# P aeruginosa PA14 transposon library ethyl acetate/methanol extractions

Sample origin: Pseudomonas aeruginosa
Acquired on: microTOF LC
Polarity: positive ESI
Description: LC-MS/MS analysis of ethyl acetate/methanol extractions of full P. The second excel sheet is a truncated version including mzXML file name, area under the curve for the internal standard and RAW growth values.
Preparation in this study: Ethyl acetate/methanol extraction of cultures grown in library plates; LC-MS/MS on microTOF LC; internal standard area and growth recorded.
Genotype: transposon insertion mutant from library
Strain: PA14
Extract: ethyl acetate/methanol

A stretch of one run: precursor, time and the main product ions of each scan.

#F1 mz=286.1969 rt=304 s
[133.0440:3]
[146.0577:11]
[147.0672:9]
[161.0448:3]
[162.0516:3]
[170.0600:3]
[174.0573:4]
[175.0638:84]
[176.0704:6]
[178.0956:3]
[184.0724:4]
[186.0550:100]
[187.0598:12]
[188.0707:27]
[189.0784:4]
[200.0694:12]
[201.0815:6]
[202.0821:10]
[203.0898:3]
[214.0854:2]
[216.1085:3]
[230.1887:2]

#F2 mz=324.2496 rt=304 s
[82.0649:10]
[117.0513:11]
[146.0587:9]
[150.0371:10]
[158.0579:9]
[159.0708:46]
[160.0721:26]
[172.0762:100]
[173.0816:20]
[184.0831:53]
[185.0844:35]
[186.0852:11]
[189.0795:8]
[198.0926:47]
[199.1002:17]
[200.0705:10]
[210.0887:14]
[214.1266:9]
[230.1017:9]
[243.1503:11]
[256.1711:11]
[282.7382:12]

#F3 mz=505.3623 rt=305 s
[85.0300:4]
[95.0846:6]
[98.1101:3]
[107.0851:3]
[109.1025:5]
[111.1211:6]
[127.1054:2]
[130.0614:2]
[135.1175:23]
[136.1199:4]
[153.1289:100]
[154.1335:13]
[171.1382:47]
[172.1399:6]
[181.1564:3]
[501.4549:2]

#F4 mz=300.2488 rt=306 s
[159.0695:51]
[160.0741:5]
[168.0852:3]
[172.0768:27]
[173.0828:6]
[184.0767:26]
[185.0847:23]
[186.0907:8]
[198.0947:3]
[298.2198:100]

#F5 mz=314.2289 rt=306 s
[146.0579:16]
[147.0679:14]
[158.0640:9]
[159.0698:100]
[162.0557:9]
[172.0749:38]
[173.0816:12]
[174.0573:15]
[175.0627:67]
[176.0686:13]
[183.0651:17]
[184.0760:21]
[185.0882:23]
[186.0866:21]
[188.0701:35]
[189.0769:22]
[198.0922:36]
[199.0680:11]
[202.0918:9]
[216.0993:11]
[254.1501:11]
[312.2001:27]

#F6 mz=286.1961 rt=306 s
[146.0618:24]
[147.0681:5]
[156.0851:4]
[158.0581:4]
[162.0542:4]
[170.0618:4]
[171.0641:4]
[173.0874:3]
[174.0557:12]
[175.0629:100]
[176.0680:12]
[184.0793:4]
[186.0561:100]
[187.0582:22]
[188.0697:36]
[189.0766:5]
[198.0939:7]
[200.0749:6]
[201.0751:13]
[202.0883:12]
[203.0900:5]
[229.1071:4]

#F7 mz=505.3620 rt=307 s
[69.0697:2]
[81.0685:3]
[83.0871:2]
[97.0670:4]
[107.0892:3]
[111.0821:3]
[135.1191:22]
[153.1296:100]
[154.1343:5]
[171.1391:36]
[172.1425:3]

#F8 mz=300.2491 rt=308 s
[158.0650:3]
[159.0689:100]
[160.0735:8]
[168.0794:6]
[172.0772:56]
[173.0824:11]
[184.0772:34]
[185.0843:21]
[186.0920:11]
[198.0940:3]
[214.1249:4]
[298.2186:71]

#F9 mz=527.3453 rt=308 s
[169.0476:14]
[186.0419:6]
[187.0588:19]
[211.1315:73]
[211.2502:4]
[212.1268:10]
[245.0426:4]
[245.1071:4]
[250.1777:4]
[272.1961:4]
[277.9468:6]
[290.1601:6]
[305.1317:8]
[315.1483:5]
[330.2959:5]
[331.1386:5]
[357.1898:90]
[358.1928:14]
[359.1893:7]
[381.2626:100]
[382.2635:43]
[424.2912:7]

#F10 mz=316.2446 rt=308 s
[146.0666:4]
[147.0697:8]
[156.0850:3]
[158.0621:7]
[159.0705:54]
[160.0732:6]
[162.0573:23]
[172.0773:6]
[174.0539:8]
[175.0629:31]
[176.0749:4]
[177.0724:5]
[184.0725:6]
[186.0921:31]
[188.0723:17]
[198.0902:15]
[200.1042:3]
[214.1218:3]
[240.1369:4]
[298.2165:8]
[313.2288:4]
[314.2127:100]

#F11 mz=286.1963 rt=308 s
[104.0496:4]
[140.0520:4]
[145.0438:5]
[146.0615:12]
[147.0659:11]
[148.0444:5]
[158.0581:4]
[159.0694:8]
[174.0542:10]
[175.0642:78]
[176.0717:11]
[184.0824:4]
[186.0564:100]
[187.0557:14]
[188.0721:40]
[189.0792:16]
[198.0890:8]
[200.0801:8]
[201.0793:10]
[202.0876:11]
[214.0957:4]
[267.1303:4]

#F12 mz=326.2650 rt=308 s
[145.0542:5]
[158.0752:3]
[159.0693:30]
[160.0784:7]
[172.0764:69]
[173.0830:13]
[175.0731:4]
[176.0771:3]
[184.0762:14]
[185.0848:18]
[186.0883:10]
[190.0311:3]
[196.0742:4]
[198.0926:29]
[199.1008:11]
[200.1065:8]
[210.0918:3]
[211.0996:5]
[212.1060:9]
[225.1208:4]
[310.2118:4]
[324.2341:100]

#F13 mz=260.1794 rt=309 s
[146.0589:50]
[147.0620:7]
[172.0742:9]
[175.0628:100]
[176.0686:15]
[186.0583:62]
[188.0742:45]

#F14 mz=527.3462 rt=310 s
[116.9894:4]
[153.1290:4]
[167.9936:5]
[169.0496:10]
[185.0089:4]
[187.0575:6]
[188.0592:4]
[193.1239:4]
[211.1323:63]
[213.1301:5]
[227.2009:3]
[228.1242:3]
[245.0295:4]
[281.1225:5]
[290.1602:4]
[313.3293:5]
[357.1901:100]
[358.1965:17]
[381.2638:82]
[382.2638:21]
[423.2758:4]
[466.9585:4]

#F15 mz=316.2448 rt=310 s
[116.0537:5]
[132.0462:6]
[146.0551:8]
[158.0581:6]
[159.0677:100]
[160.0762:10]
[162.0576:26]
[172.0776:25]
[173.1129:4]
[174.0555:10]
[175.0627:50]
[176.0723:9]
[184.0701:4]
[186.0910:26]
[188.0699:15]
[189.0798:8]
[200.0705:4]
[201.0786:5]
[202.0759:5]
[203.0900:7]
[209.0647:4]
[314.2153:71]

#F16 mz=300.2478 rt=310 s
[123.0922:15]
[159.0701:86]
[160.0699:24]
[168.0762:12]
[169.0775:10]
[172.0797:44]
[173.0791:10]
[175.0679:15]
[176.0719:12]
[184.0768:31]
[185.0784:26]
[185.9820:18]
[186.0648:17]
[187.0881:18]
[200.1036:11]
[202.1646:12]
[209.0832:16]
[216.1462:10]
[228.1434:10]
[260.0832:12]
[298.2170:100]
[298.3272:14]

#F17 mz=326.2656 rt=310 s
[67.0494:3]
[104.0497:3]
[109.1026:4]
[146.0537:3]
[158.0568:3]
[159.0694:25]
[160.0716:6]
[172.0760:100]
[173.0814:7]
[175.0625:4]
[183.0701:5]
[184.0757:22]
[185.0815:7]
[186.0909:8]
[196.0758:8]
[198.0902:37]
[199.0998:11]
[202.0921:4]
[203.8083:5]
[210.0889:4]
[309.7855:3]
[324.2346:71]

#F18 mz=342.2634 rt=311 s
[130.0688:14]
[146.0543:16]
[158.0654:17]
[159.0682:63]
[160.0793:13]
[162.1144:17]
[172.0737:33]
[175.0611:30]
[177.0765:17]
[196.0765:46]
[198.0853:15]
[200.1036:14]
[214.0871:24]
[216.1018:23]
[225.1209:15]
[227.0569:14]
[228.1448:13]
[239.1224:24]
[240.2177:13]
[322.2257:14]
[324.2334:29]
[340.2278:100]

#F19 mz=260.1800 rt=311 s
[146.0666:25]
[147.0648:25]
[148.0721:16]
[169.0858:22]
[175.0643:100]
[176.0948:14]
[186.0507:27]
[188.0731:55]
[209.0832:22]
[214.0896:14]

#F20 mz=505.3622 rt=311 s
[81.0692:4]
[95.0847:2]
[97.0655:6]
[101.0626:4]
[107.0862:4]
[109.1019:5]
[115.0785:2]
[135.1176:40]
[136.1210:5]
[153.1290:100]
[154.1312:8]
[171.1400:56]
[172.1427:4]

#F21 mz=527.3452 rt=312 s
[169.0471:8]
[171.1310:6]
[187.0542:10]
[193.1152:7]
[211.1306:91]
[212.1358:6]
[245.1060:8]
[253.1508:5]
[287.1177:6]
[307.8257:8]
[329.1621:5]
[340.1808:7]
[353.0315:5]
[357.1917:85]
[358.1863:34]
[359.1976:7]
[381.2603:100]
[382.2634:33]
[383.2565:6]
[391.1580:8]
[442.8044:6]
[480.4426:8]

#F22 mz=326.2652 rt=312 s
[107.0817:5]
[115.0672:5]
[146.0538:5]
[159.0717:35]
[160.0729:7]
[172.0762:100]
[173.0885:13]
[183.0722:5]
[184.0782:20]
[185.0832:10]
[186.0881:16]
[190.0364:5]
[198.0910:38]
[199.0947:11]
[200.1041:11]
[210.0924:8]
[212.1080:7]
[213.1117:4]
[224.1086:8]
[230.1215:5]
[272.1650:7]
[324.2332:66]

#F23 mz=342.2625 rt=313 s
[134.0534:13]
[158.0604:36]
[159.0680:91]
[160.0754:22]
[162.0524:39]
[172.0764:40]
[173.0876:51]
[174.0617:19]
[175.0642:54]
[184.0754:15]
[186.0855:24]
[188.0724:20]
[189.0098:14]
[196.0796:17]
[198.0899:32]
[199.0955:22]
[210.0916:24]
[238.1282:18]
[245.1387:15]
[324.2313:47]
[325.2354:19]
[340.2303:100]

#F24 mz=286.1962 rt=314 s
[92.0517:5]
[130.0691:9]
[146.0679:11]
[158.0665:3]
[160.0762:3]
[161.0777:3]
[165.1560:4]
[171.0645:5]
[174.0597:9]
[175.0636:46]
[176.0648:4]
[186.0562:100]
[187.0545:20]
[188.0725:26]
[189.0771:7]
[193.0978:5]
[198.0938:3]
[200.0795:9]
[201.0787:3]
[202.0873:4]
[214.0714:4]
[284.3383:6]

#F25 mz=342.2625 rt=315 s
[106.0685:24]
[135.1183:20]
[158.0646:45]
[159.0719:100]
[162.0598:62]
[172.0784:36]
[175.0663:72]
[180.0921:15]
[184.0809:47]
[185.0843:74]
[196.0803:32]
[201.1097:19]
[210.0987:19]
[214.0835:35]
[216.1186:15]
[224.1089:17]
[225.1171:20]
[230.1315:20]
[238.1226:18]
[252.1380:20]
[267.1623:15]
[340.2302:60]

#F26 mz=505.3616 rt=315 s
[83.0887:2]
[95.0867:2]
[107.0882:5]
[109.1026:3]
[115.0811:2]
[135.1181:33]
[153.1300:100]
[154.1323:8]
[171.1401:54]
[172.1396:8]
[189.1489:3]

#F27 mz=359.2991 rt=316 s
[67.0547:4]
[69.0684:6]
[81.0731:5]
[83.0865:8]
[91.0541:7]
[93.0080:3]
[93.0723:14]
[95.0884:9]
[97.0671:24]
[101.0550:4]
[105.0665:3]
[107.0900:14]
[108.0932:8]
[109.1027:16]
[111.1136:17]
[125.0946:5]
[135.1180:44]
[136.1240:9]
[153.1281:100]
[154.1295:8]
[171.1410:12]
[356.3446:6]

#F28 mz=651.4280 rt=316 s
[85.0302:12]
[86.0323:5]
[97.0588:5]
[107.0883:7]
[109.1027:6]
[111.0577:7]
[135.1223:12]
[136.1276:10]
[147.0699:5]
[153.0517:5]
[153.1281:100]
[154.1340:9]
[171.0643:6]
[171.1408:61]
[172.1378:9]
[189.1412:6]
[194.0819:6]
[239.0925:13]
[293.1385:11]
[322.6724:6]
[342.2765:5]
[481.2812:5]

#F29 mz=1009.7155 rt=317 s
[85.0300:2]
[111.0463:2]
[135.1185:7]
[147.0660:2]
[153.1293:51]
[154.1319:5]
[171.1403:100]
[172.1429:11]
[189.1496:30]
[190.1553:2]
[239.0940:5]
[257.1034:3]
[275.1163:4]
[293.1244:12]
[294.1271:2]
[341.2709:9]
[342.2718:3]
[359.2807:11]
[360.2859:3]

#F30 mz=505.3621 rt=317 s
[93.0706:2]
[95.0857:4]
[97.0677:4]
[107.0876:6]
[109.1035:4]
[111.1142:3]
[135.1186:28]
[153.1300:100]
[154.1316:10]
[171.1392:47]
[172.1422:5]
[189.1472:2]

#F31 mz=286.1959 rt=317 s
[130.0690:10]
[147.0728:53]
[158.0583:12]
[161.0209:15]
[169.0894:10]
[174.0564:16]
[175.0634:100]
[176.0727:24]
[179.0499:13]
[185.0871:10]
[186.0566:99]
[187.0547:17]
[188.0731:45]
[189.0735:24]
[190.0803:12]
[199.0630:13]
[201.0813:33]
[202.0885:37]
[225.0638:12]
[247.1427:13]
[258.1956:11]
[284.3272:21]

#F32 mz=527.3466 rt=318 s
[85.0301:4]
[93.0694:4]
[95.0847:5]
[140.9965:3]
[161.1339:3]
[169.0559:4]
[170.0403:3]
[187.0619:14]
[203.0900:3]
[211.1315:33]
[212.1353:9]
[228.1049:3]
[296.1953:5]
[357.1897:100]
[381.0382:3]
[381.2610:65]
[382.2703:17]
[411.1992:7]
[415.2287:4]
[423.2581:3]
[425.2634:4]
[453.2825:3]

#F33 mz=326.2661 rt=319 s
[133.0368:3]
[159.0676:42]
[160.0758:6]
[161.0734:4]
[170.0652:5]
[172.0758:100]
[173.0804:12]
[176.0724:3]
[179.0326:3]
[183.0781:5]
[184.0771:12]
[185.0827:8]
[186.0918:5]
[190.0323:7]
[198.0955:26]
[199.0924:7]
[200.1105:9]
[214.1210:5]
[225.1126:4]
[256.1815:4]
[273.8708:4]
[324.2337:59]

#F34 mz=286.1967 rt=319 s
[130.0615:5]
[133.0515:7]
[146.0604:39]
[147.0697:18]
[161.0496:6]
[172.0743:16]
[174.0590:12]
[175.0647:100]
[176.0739:13]
[184.0777:8]
[186.0555:97]
[187.0633:27]
[188.0718:48]
[189.0709:9]
[190.0801:5]
[200.0715:17]
[201.0785:13]
[202.0870:16]
[230.1212:6]
[240.1682:5]
[244.1355:7]
[284.3349:5]

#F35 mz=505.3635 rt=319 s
[83.0901:10]
[85.0301:4]
[93.0694:4]
[95.0909:3]
[97.0587:4]
[97.1027:4]
[111.1204:6]
[125.1015:5]
[135.1156:16]
[136.1200:7]
[144.0324:5]
[153.1296:100]
[154.1371:13]
[161.1339:4]
[171.0724:3]
[171.1378:61]
[172.1328:4]
[175.0383:5]
[189.1498:6]
[190.0186:4]
[240.7316:3]
[285.7797:5]

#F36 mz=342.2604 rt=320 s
[93.0755:17]
[130.0761:35]
[145.0439:16]
[146.0589:31]
[158.0610:20]
[159.0698:100]
[170.0569:17]
[172.0774:61]
[175.0649:81]
[184.0737:28]
[185.0869:16]
[186.0965:24]
[188.0796:24]
[198.0876:19]
[200.1005:39]
[228.1338:26]
[230.1213:17]
[241.2401:28]
[258.1441:17]
[263.8382:20]
[266.8596:22]
[324.2377:40]

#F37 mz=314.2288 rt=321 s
[72.0826:6]
[133.0589:6]
[146.0603:26]
[159.0661:6]
[160.0758:7]
[170.0985:21]
[172.0743:6]
[175.0627:100]
[184.0852:7]
[186.0548:19]
[188.0729:14]
[189.0746:11]
[190.0889:8]
[200.0730:6]
[201.0829:7]
[202.0921:7]
[207.0880:6]
[229.1168:7]
[240.0793:6]
[245.1125:7]
[272.1962:7]
[312.2031:18]

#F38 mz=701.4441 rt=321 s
[196.1115:9]
[212.1356:9]
[225.1879:9]
[239.1596:11]
[253.1505:8]
[288.1984:11]
[289.0213:13]
[315.1065:100]
[316.1119:36]
[333.1168:26]
[334.1414:9]
[357.1800:15]
[409.2909:75]
[410.2849:10]
[423.1892:9]
[503.2383:32]
[504.2332:12]
[531.2953:27]
[532.3206:10]
[533.3035:9]
[555.3478:15]
[698.4799:10]

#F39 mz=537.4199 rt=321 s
[93.0694:92]
[97.0587:82]
[107.0882:66]
[108.0930:76]
[135.1180:76]
[145.0132:71]
[153.1290:58]
[163.1452:68]
[164.1496:100]
[182.1590:74]
[187.1477:61]
[200.1700:84]
[202.1012:58]
[225.1496:58]
[299.0763:53]
[329.0230:53]
[355.1420:53]
[357.1808:61]
[361.9004:63]
[367.2063:92]
[440.4198:79]
[535.3809:74]

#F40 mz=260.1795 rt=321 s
[104.0497:10]
[129.0604:11]
[146.0622:20]
[147.0697:25]
[156.9702:22]
[161.0467:9]
[174.0531:23]
[175.0599:100]
[176.0733:34]
[183.0806:13]
[186.0730:23]
[188.0731:62]
[190.0740:8]

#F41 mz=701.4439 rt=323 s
[173.0036:7]
[182.0644:7]
[203.0173:8]
[211.1305:20]
[215.1727:7]
[239.0927:7]
[239.1599:26]
[245.1125:10]
[284.1872:8]
[295.1212:7]
[315.1068:94]
[316.1490:10]
[333.1131:22]
[377.1910:8]
[409.2937:100]
[410.2914:8]
[452.2152:7]
[503.2468:12]
[531.2852:16]
[537.2259:7]
[555.3509:32]
[556.3588:7]

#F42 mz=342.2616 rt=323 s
[158.0581:19]
[159.0695:81]
[160.0789:17]
[168.0844:23]
[172.0833:100]
[174.0615:20]
[175.0660:31]
[176.0770:31]
[183.0689:29]
[186.1028:24]
[188.0696:36]
[198.0954:32]
[214.1269:18]
[227.1240:16]
[230.1212:32]
[238.1279:20]
[254.1579:22]
[256.0694:23]
[283.2639:16]
[289.1947:22]
[324.2263:35]
[340.2632:29]

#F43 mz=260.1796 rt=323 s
[105.0729:31]
[146.0666:54]
[147.0644:100]
[148.0763:33]
[162.0576:31]
[175.0648:91]
[176.0744:29]
[177.0850:23]
[186.0507:36]
[188.0683:30]
[199.0861:36]

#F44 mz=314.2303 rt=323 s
[120.0843:12]
[146.0589:22]
[148.0763:10]
[151.1165:10]
[159.0720:31]
[172.0785:13]
[174.0615:32]
[175.0628:100]
[176.0686:40]
[183.0720:10]
[185.0782:10]
[186.0583:82]
[188.0739:49]
[189.0797:10]
[198.0980:11]
[200.0766:25]
[212.1100:9]
[225.0444:11]
[260.0523:11]
[272.2172:12]
[298.2245:12]
[312.2250:34]

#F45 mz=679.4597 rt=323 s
[83.0843:5]
[97.0646:8]
[135.1177:22]
[136.1200:5]
[153.0566:13]
[153.1297:100]
[154.1289:6]
[163.1494:35]
[164.1527:5]
[171.0660:4]
[171.1389:60]
[172.1421:9]
[181.1605:60]
[182.1648:11]
[189.1490:7]
[199.1704:66]
[200.1758:5]
[201.0775:7]
[217.1818:5]
[239.0900:5]
[275.1173:5]
[293.1263:8]

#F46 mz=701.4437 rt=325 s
[147.0699:7]
[169.0500:9]
[211.1356:20]
[239.1574:8]
[298.0854:6]
[315.1073:100]
[316.1039:26]
[317.1547:10]
[333.1199:18]
[342.2411:6]
[391.1665:9]
[409.2887:99]
[410.2993:26]
[411.3030:6]
[503.2470:58]
[504.2340:7]
[505.2454:6]
[534.2759:7]
[555.3500:58]
[556.3497:11]
[659.2917:7]
[699.7614:6]

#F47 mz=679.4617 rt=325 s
[107.0866:5]
[111.1128:5]
[129.0585:8]
[135.1166:10]
[147.0656:5]
[153.0527:13]
[153.1287:100]
[154.1279:8]
[163.1489:44]
[164.1539:6]
[171.0682:7]
[171.1391:58]
[181.1584:61]
[182.1647:7]
[189.1502:10]
[199.1707:63]
[200.1740:14]
[217.1796:7]
[239.0943:12]
[257.1031:7]
[275.1166:9]
[293.1253:8]

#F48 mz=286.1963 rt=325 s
[129.0677:8]
[130.0762:7]
[131.0302:7]
[146.0639:15]
[147.0643:17]
[161.0532:7]
[174.0555:15]
[175.0626:100]
[176.0703:16]
[183.0722:7]
[184.0826:11]
[186.0576:66]
[187.0619:28]
[188.0676:26]
[189.0776:11]
[190.0891:9]
[201.0826:9]
[202.0885:10]
[214.0898:9]
[230.1795:8]
[240.1191:8]
[284.3351:27]

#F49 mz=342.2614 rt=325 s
[98.1103:11]
[158.0620:14]
[159.0674:100]
[160.0750:28]
[162.0554:22]
[171.9825:12]
[172.0768:31]
[174.0576:15]
[175.0676:37]
[176.0604:27]
[183.0667:14]
[184.0653:12]
[198.0975:27]
[199.0984:17]
[200.1012:18]
[210.0799:12]
[211.0973:12]
[228.1436:18]
[244.1358:32]
[272.1754:18]
[324.2299:36]
[340.2538:21]

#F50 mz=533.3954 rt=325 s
[69.0684:8]
[72.8912:7]
[87.0818:9]
[95.0848:25]
[109.1027:9]
[123.0853:7]
[135.1211:22]
[137.1314:25]
[153.1281:100]
[154.1325:15]
[155.1391:8]
[161.1342:32]
[163.0655:9]
[163.1504:27]
[164.1497:8]
[171.1337:27]
[172.1414:16]
[179.1437:24]
[181.1596:29]
[199.1733:28]
[200.1669:8]
[531.3922:12]

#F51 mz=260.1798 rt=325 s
[83.0496:12]
[146.0590:15]
[159.0695:8]
[162.0497:11]
[175.0675:100]
[184.0653:7]
[188.0705:17]
[240.1783:8]
[258.1507:10]

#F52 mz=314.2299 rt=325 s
[132.0463:10]
[146.0590:19]
[147.0728:14]
[156.0773:14]
[159.0800:9]
[166.9956:13]
[175.0654:100]
[185.0853:10]
[186.0576:32]
[188.0692:54]
[189.0711:11]
[214.0804:8]
[229.0881:11]
[231.0410:9]
[272.2280:10]
[292.9357:10]
[296.3266:14]
[312.2135:27]

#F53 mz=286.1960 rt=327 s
[130.0624:4]
[144.9211:5]
[146.0643:8]
[147.0775:12]
[171.0724:4]
[174.0551:5]
[175.0631:100]
[176.0848:7]
[184.0737:11]
[186.0573:87]
[187.0567:10]
[188.0731:29]
[189.0750:5]
[198.0891:6]
[200.0675:16]
[201.0785:8]
[202.0866:13]
[231.1376:4]
[239.1420:4]
[240.1880:4]
[262.2669:5]
[284.3369:13]

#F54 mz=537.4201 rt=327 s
[89.0615:41]
[136.1200:45]
[164.1496:55]
[167.1437:39]
[170.8308:29]
[171.1391:100]
[181.1539:39]
[211.1379:24]
[286.1892:32]
[289.2055:44]
[302.1263:32]
[361.0036:44]
[369.1999:55]
[371.2187:44]
[410.3595:33]
[441.2227:33]
[480.2465:41]
[497.2755:50]
[498.2787:38]

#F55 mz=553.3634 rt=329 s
[169.0440:30]
[188.0639:15]
[211.1314:77]
[212.1403:16]
[229.0777:15]
[239.1769:13]
[250.1671:12]
[263.0514:11]
[287.2247:18]
[307.2210:18]
[314.1075:12]
[343.2548:12]
[357.1907:100]
[359.2248:15]
[385.2292:17]
[407.2768:98]
[408.2778:31]
[409.2998:29]
[410.2812:14]
[451.2118:13]
[486.2704:13]
[511.0772:14]

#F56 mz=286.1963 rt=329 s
[130.0685:7]
[142.0653:5]
[146.0663:5]
[147.0672:14]
[158.0625:7]
[159.0771:4]
[174.0527:4]
[175.0630:71]
[176.0682:8]
[183.0716:5]
[185.0778:4]
[186.0556:100]
[187.0571:9]
[188.0764:23]
[189.0822:7]
[199.0946:5]
[201.0716:11]
[202.0856:11]
[214.0889:6]
[267.2964:5]
[284.1543:4]
[284.3313:17]

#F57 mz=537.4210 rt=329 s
[107.0945:46]
[113.0791:40]
[118.0948:48]
[121.0989:52]
[153.1308:100]
[154.1320:48]
[155.1306:43]
[181.1535:43]
[185.1559:54]
[187.0601:52]
[199.1846:38]
[235.1174:40]
[307.1093:40]
[357.1982:43]
[358.2108:43]
[363.1860:40]
[369.1746:37]
[390.2621:40]
[395.2685:38]
[449.4669:48]
[450.9816:49]
[498.2275:40]

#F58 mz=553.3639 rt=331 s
[124.9303:8]
[135.1138:10]
[166.9952:13]
[169.0524:8]
[201.1686:9]
[211.1342:71]
[229.1512:13]
[239.1642:16]
[263.0413:8]
[286.1780:10]
[300.0025:10]
[309.1570:10]
[341.7570:12]
[357.1912:100]
[358.1868:16]
[383.1837:9]
[384.2044:22]
[385.2421:8]
[407.2840:50]
[408.2718:35]
[409.2986:16]
[497.2934:13]

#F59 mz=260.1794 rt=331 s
[118.0671:41]
[129.0602:80]
[146.0632:46]
[147.0671:100]
[172.0715:46]
[175.0647:51]
[177.0677:97]
[186.0569:95]
[188.0665:43]
[198.1246:33]
[202.1190:38]
[258.1467:80]

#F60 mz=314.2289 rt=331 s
[107.0748:22]
[131.0810:17]
[146.0611:25]
[162.0574:16]
[163.1139:22]
[174.0529:17]
[175.0654:100]
[176.0768:20]
[186.0564:62]
[188.0699:40]
[198.0888:14]
[200.0704:37]
[201.0799:16]
[202.0827:20]
[203.0897:23]
[207.0235:24]
[216.0990:24]
[226.0875:18]
[228.0949:17]
[241.0379:18]
[258.1539:25]
[312.1991:19]
